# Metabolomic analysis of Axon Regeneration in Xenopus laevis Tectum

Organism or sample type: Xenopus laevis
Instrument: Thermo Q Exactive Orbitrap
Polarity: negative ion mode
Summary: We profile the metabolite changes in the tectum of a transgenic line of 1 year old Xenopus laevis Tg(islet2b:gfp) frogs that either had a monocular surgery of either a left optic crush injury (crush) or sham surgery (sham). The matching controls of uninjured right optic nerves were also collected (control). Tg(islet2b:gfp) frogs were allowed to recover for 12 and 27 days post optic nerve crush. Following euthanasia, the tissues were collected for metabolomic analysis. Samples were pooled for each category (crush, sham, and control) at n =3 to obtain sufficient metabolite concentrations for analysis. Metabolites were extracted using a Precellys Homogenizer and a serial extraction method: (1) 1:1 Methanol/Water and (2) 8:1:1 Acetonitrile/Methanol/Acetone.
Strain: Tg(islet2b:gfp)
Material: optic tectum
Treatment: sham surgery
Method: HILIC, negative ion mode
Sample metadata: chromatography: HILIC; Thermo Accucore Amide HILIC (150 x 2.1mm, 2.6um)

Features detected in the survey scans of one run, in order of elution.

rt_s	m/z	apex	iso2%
157	131.0339	2.3e5	-
157	193.0349	9.4e4	-
157	165.0396	6.5e4	-
157	147.0290	3.9e4	-
159	764.5248	7.2e4	-
159	73.9693	6.2e4	-
159	138.8592	4.8e4	-
160	91.0954	1.1e5	-
160	789.4867	7.6e4	-
160	87.7169	6.7e4	-
162	156.0558	2.8e5	-
162	172.0928	2.5e5	-
162	171.0072	2.1e5	-
162	135.9700	2.1e5	-
162	254.0801	1.5e5	-
162	304.0622	5.6e4	-
163	212.9789	2.9e5	-
163	136.0273	2.3e5	-
163	281.0992	2.1e5	-
163	790.5403	1.8e5	-
163	206.0125	1.6e5	-
163	422.2304	1.3e5	-
163	552.2741	1.2e5	-
163	222.8297	1.2e5	-
163	311.1691	1.1e5	-
163	726.5454	1.1e5	-
163	172.1473	9.9e4	-
163	172.0638	9.7e4	-
163	87.7170	9.6e4	-
163	172.1103	9.4e4	-
163	332.0967	8.8e4	-
163	698.5141	8.6e4	-
163	992.4337	8.0e4	-
163	264.1091	7.6e4	-
163	788.5246	7.3e4	-
163	635.6152	6.8e4	-
163	835.5128	6.2e4	-
163	378.9453	6.2e4	-
163	124.9540	6.2e4	-
163	70.6056	3.3e4	-
164	87.7190	9.2e4	-
164	766.5406	6.5e4	-
164	72.9918	6.0e4	-
166	293.1762	1.9e5	-
166	259.8164	1.8e5	-
166	173.0937	1.4e5	-
166	302.0651	1.0e5	-
166	194.9882	7.9e4	-
167	235.9260	2.4e5	-
167	90.9526	1.7e5	-
167	161.0712	1.1e5	-
167	87.7203	1.0e5	-
167	87.7220	7.8e4	-
167	265.1482	6.8e4	-
167	115.0197	5.6e4	-
168	90.5179	1.2e5	-
168	91.4906	1.2e5	-
168	129.0183	1.0e5	-
169	156.0558	3.0e5	-
169	90.9834	1.7e5	-
169	219.0905	1.5e5	-
169	130.0136	1.0e5	-
169	392.1928	8.2e4	-
169	182.9879	5.9e4	-
169	268.1823	5.4e4	-
170	127.0139	8.0e4	-
170	138.9794	7.1e4	-
171	116.9274	8.2e4	-
171	193.0349	6.0e4	-
171	123.0190	4.7e4	-
172	189.8575	1.3e5	-
172	143.0340	9.2e4	-
172	112.9982	7.3e4	-
172	144.0657	7.2e4	-
172	122.0237	4.8e4	-
173	209.0677	1.2e5	-
173	594.3227	1.0e5	-
173	196.8423	7.0e4	-
176	90.9835	2.0e5	-
176	345.1838	1.6e5	-
176	258.0467	1.4e5	-
176	87.7228	1.4e5	-
176	91.4908	9.9e4	-
177	135.0291	2.7e5	-
177	90.9523	1.8e5	-
177	90.9328	1.3e5	-
177	91.0411	8.6e4	-
179	81.9769	7.9e4	-
180	92.0085	2.9e5	-
180	210.0614	2.8e5	-
180	71.0125	2.0e5	-
180	118.0135	1.4e5	-
180	87.7240	1.3e5	-
180	224.8267	1.0e5	-
181	91.0179	3.0e5	-
181	91.0211	2.4e5	-
181	209.8334	1.5e5	-
182	116.0342	1.8e5	-
182	87.7216	1.1e5	-
182	90.5176	1.1e5	-
182	85.0030	8.2e4	-
182	87.7261	7.8e4	-
182	135.0495	5.3e4	-
182	344.9794	4.8e4	-
184	192.9284	1.1e5	-
185	194.9882	7.4e4	-
185	789.4800	7.2e4	-
185	210.1075	6.4e4	-
185	147.0290	6.3e4	-
186	112.9981	8.5e4	-
186	127.0390	5.5e4	-
188	149.0447	1.4e5	-
188	789.4948	1.3e5	-
188	173.0937	1.1e5	-
189	231.9315	1.6e5	-
189	876.5777	9.6e4	-
189	789.5189	9.1e4	-
189	878.5932	7.6e4	-
190	138.9794	8.8e4	-
191	91.0950	1.4e5	-
191	101.0232	8.6e4	-
191	116.9274	5.9e4	-
192	90.9836	1.9e5	-
193	850.5619	2.8e5	-
193	826.5614	1.5e5	-
193	91.0718	1.4e5	-
193	185.0216	1.1e5	-
193	81.9769	5.5e4	-
194	245.9473	1.6e5	-
194	219.0906	1.5e5	-
194	174.0878	1.3e5	-
194	167.8360	9.3e4	-
194	220.0996	9.0e4	-
194	825.5495	8.6e4	-
194	187.0023	8.1e4	-
194	344.9795	5.7e4	-
195	802.5615	1.4e5	-
196	166.0615	8.6e4	-
198	122.0237	6.4e4	-
199	103.0025	1.6e5	-
199	824.5458	1.5e5	-
200	90.9096	1.1e5	-
200	119.0339	7.3e4	-
200	265.0193	6.9e4	-
201	162.8381	2.1e5	-
201	192.0508	1.3e5	-
201	102.0184	8.8e4	-
202	137.0446	4.7e4	-
203	138.8592	1.3e5	-
203	130.0136	9.5e4	-
204	777.5495	2.7e5	-
204	234.9875	2.0e5	-
204	803.5645	8.8e4	-
204	265.1484	6.0e4	-
205	720.2860	5.2e4	-
206	128.0343	1.7e5	-
206	193.0349	9.0e4	-
206	220.0989	7.5e4	-
207	805.5808	2.5e5	-
207	790.5978	1.1e5	-
207	827.5648	6.2e4	-
207	166.0139	5.9e4	-
207	127.0390	5.8e4	-
207	170.0714	5.3e4	-
208	87.7257	1.0e5	-
208	90.5182	8.8e4	-
210	178.8147	7.7e4	-
210	146.0450	5.5e4	-
211	131.0340	2.8e5	-
211	195.0505	2.5e5	-
211	158.0814	1.4e5	-
211	112.9982	9.6e4	-
211	166.0616	7.2e4	-
211	134.0715	6.3e4	-
212	249.9420	1.1e5	-
212	172.0947	1.0e5	-
212	172.1104	6.3e4	-
212	993.4717	5.7e4	-
213	178.9767	2.9e5	-
213	173.0814	7.2e4	-
214	128.0172	1.4e5	-
214	142.8957	5.3e4	-
215	173.0937	1.9e5	-
215	220.0996	8.2e4	-
215	778.5600	7.0e4	-
216	91.4905	1.6e5	-
216	90.5178	1.5e5	-
216	147.0290	4.6e4	-
217	87.7167	1.1e5	-
217	210.1075	6.8e4	-
218	87.7199	1.2e5	-
218	144.0657	7.6e4	-
218	992.6485	6.6e4	-
219	143.0340	1.1e5	-
219	122.0237	1.0e5	-
219	157.8710	7.8e4	-
221	91.0182	2.5e5	-
221	138.8591	2.1e5	-
221	187.0970	1.8e5	-
221	789.4476	8.1e4	-
222	113.9879	2.8e5	-
222	421.2271	2.6e5	-
222	192.9284	2.3e5	-
222	178.8148	2.2e5	-
222	209.8334	2.0e5	-
222	176.8167	1.7e5	-
222	188.9326	1.4e5	-
222	224.8268	1.3e5	-
222	191.8546	1.1e5	-
222	112.9982	9.6e4	-
222	186.0014	9.3e4	-
222	137.0905	7.9e4	-
222	991.7275	7.5e4	-
223	144.9909	1.4e5	-
223	325.1846	1.3e5	-
223	221.8004	1.3e5	-
223	191.9232	1.2e5	-
223	223.7981	1.2e5	-
223	222.8297	1.1e5	-
223	142.8957	1.0e5	-
223	344.9794	9.2e4	-
223	137.0235	6.9e4	-
224	244.9854	2.0e5	-
224	789.4911	1.2e5	-
224	174.9554	6.7e4	-
224	157.0592	4.5e4	-
225	90.9097	1.5e5	-
225	130.0136	6.4e4	-
226	91.0407	1.2e5	-
226	287.1516	8.8e4	-
226	191.9310	8.4e4	-
227	498.2633	2.3e5	-
227	220.0997	9.8e4	-
227	127.0139	8.4e4	-
228	231.9315	2.5e5	-
228	264.1356	2.0e5	-
228	126.0299	1.2e5	-
228	90.5182	1.1e5	-
228	261.1440	9.7e4	-
228	173.1176	7.2e4	-
229	119.0339	1.1e5	-
229	102.0185	7.7e4	-
230	134.0462	2.8e5	-
230	588.3314	1.6e5	-
230	196.0723	1.0e5	-
230	478.2946	7.5e4	-
231	878.4989	1.5e5	-
231	179.8621	7.3e4	-
231	144.0293	7.1e4	-
232	267.0737	1.3e5	-
232	586.3157	8.4e4	-
233	87.7237	1.3e5	-
233	138.9794	1.0e5	-
235	258.0467	1.3e5	-
235	194.9882	9.8e4	-
235	101.0232	8.9e4	-
236	87.7220	1.8e5	-
238	134.0462	2.7e5	-
238	140.9851	2.4e5	-
238	99.0075	2.3e5	-
238	313.0794	7.8e4	-
239	87.7195	1.2e5	-
239	834.5305	1.1e5	-
240	125.0234	1.5e5	-
240	87.7187	1.1e5	-
240	157.8713	9.3e4	-
240	91.0412	8.0e4	-
240	125.8984	7.4e4	-
240	137.0905	6.9e4	-
240	214.8796	6.6e4	-
240	131.0704	6.6e4	-
241	158.8459	2.5e5	-
241	92.9736	2.4e5	-
243	145.9408	1.4e5	-
243	146.0450	6.3e4	-
244	156.0557	2.9e5	-
244	140.9851	2.8e5	-
244	157.8717	2.0e5	-
244	177.8649	1.4e5	-
244	253.8269	1.3e5	-
244	236.0871	8.5e4	-
245	220.0997	7.2e4	-
246	158.8459	3.0e5	-
246	161.8415	2.7e5	-
246	115.0390	2.3e5	-
246	163.8387	1.8e5	-
246	789.4487	7.8e4	-
246	287.1517	7.0e4	-
247	159.8444	1.8e5	-
247	256.8221	1.4e5	-
247	91.4907	1.2e5	-
247	182.9880	7.0e4	-
247	147.0290	6.9e4	-
247	134.0715	6.8e4	-
248	121.0284	2.0e5	-
248	158.9778	1.3e5	-
248	162.0859	1.2e5	-
248	835.5346	6.7e4	-
249	91.0268	2.7e5	-
249	94.0101	1.9e5	-
249	212.9789	1.3e5	-
249	90.9708	1.2e5	-
249	173.0814	1.0e5	-
249	122.0237	9.6e4	-
249	196.8423	9.3e4	-
249	203.9468	8.9e4	-
249	91.0903	7.6e4	-
250	138.0187	1.6e5	-
250	128.9320	1.1e5	-
250	198.8392	7.7e4	-
251	87.7184	1.6e5	-
252	90.9835	2.1e5	-
252	789.4582	1.5e5	-
253	87.7204	1.2e5	-
254	261.8133	8.1e4	-
255	211.0648	1.9e5	-
255	250.1117	1.9e5	-
255	222.0801	1.7e5	-
255	156.0559	1.6e5	-
255	258.8192	1.3e5	-
255	164.8387	9.7e4	-
255	191.9295	4.6e4	-
256	178.9767	2.2e5	-
256	179.9022	9.5e4	-
256	172.8672	8.1e4	-
256	125.8988	7.6e4	-
256	128.9764	5.9e4	-
257	91.0955	1.3e5	-
257	789.4738	1.3e5	-
257	176.8363	1.0e5	-
257	182.9880	6.1e4	-
257	175.0605	4.8e4	-
258	180.8990	2.4e5	-
258	126.9349	1.5e5	-
258	129.0183	1.1e5	-
258	178.8334	8.8e4	-
259	133.0133	1.1e5	-
259	72.9918	9.3e4	-
260	176.0422	2.6e5	-
260	94.9894	1.3e5	-
261	163.8462	2.2e5	-
261	195.8055	2.1e5	-
261	381.1605	1.9e5	-
261	236.0960	1.8e5	-
261	195.8160	1.8e5	-
261	179.8413	1.4e5	-
261	217.8653	1.1e5	-
261	209.0614	8.1e4	-
262	117.0546	1.5e5	-
262	196.1069	5.8e4	-
263	166.0139	6.1e4	-
265	197.8024	2.6e5	-
265	172.0833	1.9e5	-
266	203.8440	1.9e5	-
266	126.9793	1.6e5	-
266	206.8398	8.1e4	-
267	297.9592	9.8e4	-
267	91.4914	7.2e4	-
268	98.0235	1.4e5	-
268	87.7206	1.2e5	-
268	311.9751	9.9e4	-
269	102.0184	1.0e5	-
269	193.0350	6.7e4	-
269	180.0521	6.4e4	-
270	121.0132	2.2e5	-
270	87.7213	9.3e4	-
270	143.0341	8.0e4	-
270	127.0391	6.8e4	-
270	165.8357	5.2e4	-
271	87.7195	1.5e5	-
271	87.7189	1.2e5	-
271	90.5183	9.3e4	-
273	87.0075	3.0e5	-
273	195.8052	1.4e5	-
273	197.8012	1.4e5	-
273	133.0397	9.7e4	-
273	153.8677	7.7e4	-
275	87.7225	1.3e5	-
275	569.2723	1.2e5	-
275	196.0719	7.0e4	-
275	137.0905	6.3e4	-
276	260.1407	2.1e5	-
276	215.8682	2.0e5	-
276	179.8398	1.7e5	-
276	249.9419	1.6e5	-
276	157.8622	1.3e5	-
276	228.9940	1.3e5	-
276	165.0005	8.4e4	-
277	90.9866	2.8e5	-
277	113.0233	1.2e5	-
278	287.0846	1.6e5	-
279	91.0523	2.3e5	-
279	90.9522	1.8e5	-
279	789.4850	1.5e5	-
279	789.5013	7.8e4	-
280	91.0415	9.7e4	-
280	90.9645	9.1e4	-
281	181.8369	1.8e5	-
281	194.9882	6.0e4	-
281	169.8733	4.8e4	-
